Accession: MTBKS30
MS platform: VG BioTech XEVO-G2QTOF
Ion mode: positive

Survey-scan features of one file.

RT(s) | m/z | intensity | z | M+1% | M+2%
41 | 113.965 | 3.4e2 | - | - | -
42 | 128.951 | 3.0e2 | - | - | -
43 | 106.006 | 4.2e2 | - | - | -
43 | 203.922 | 3.0e2 | - | - | -
43 | 134.993 | 4.2e2 | - | - | -
43 | 82.012 | 3.4e2 | - | - | -
43 | 413.866 | 3.1e2 | - | - | -
43 | 66.019 | 4.5e2 | - | - | -
43 | 450.896 | 4.4e2 | - | - | -
43 | 272.943 | 3.8e2 | - | - | -
44 | 612.877 | 5.4e2 | 1 | 52 | -
44 | 243.003 | 4.9e2 | - | - | -
44 | 415.870 | 3.8e2 | 1 | 31 | -
44 | 271.948 | 6.2e2 | - | - | -
44 | 413.872 | 5.5e2 | - | - | -
44 | 158.013 | 3.8e2 | - | - | -
44 | 100.024 | 3.5e2 | - | - | -
44 | 309.975 | 3.2e2 | - | - | -
44 | 470.921 | 3.5e2 | - | - | -
44 | 219.985 | 7.2e2 | - | - | -
44 | 497.912 | 6.0e2 | - | - | -
44 | 314.958 | 5.2e2 | - | - | -
44 | 315.954 | 4.2e2 | - | - | -
44 | 160.992 | 3.3e2 | - | - | -
44 | 386.933 | 6.1e2 | 1 | 39 | -
44 | 611.885 | 4.8e2 | - | - | -
44 | 106.999 | 4.3e2 | - | - | -
44 | 157.015 | 4.3e2 | - | - | -
44 | 298.934 | 4.3e2 | - | - | -
44 | 356.928 | 3.8e2 | - | - | -
44 | 82.014 | 7.9e2 | - | - | -
44 | 413.918 | 5.0e2 | - | - | -
44 | 527.912 | 4.3e2 | - | - | -
44 | 451.897 | 3.8e2 | - | - | -
44 | 697.887 | 3.1e2 | - | - | -
44 | 288.957 | 6.2e2 | - | - | -
44 | 525.898 | 6.1e2 | - | - | -
44 | 228.967 | 5.8e2 | - | - | -
44 | 272.946 | 5.2e2 | - | - | -
44 | 243.998 | 5.1e2 | - | - | -
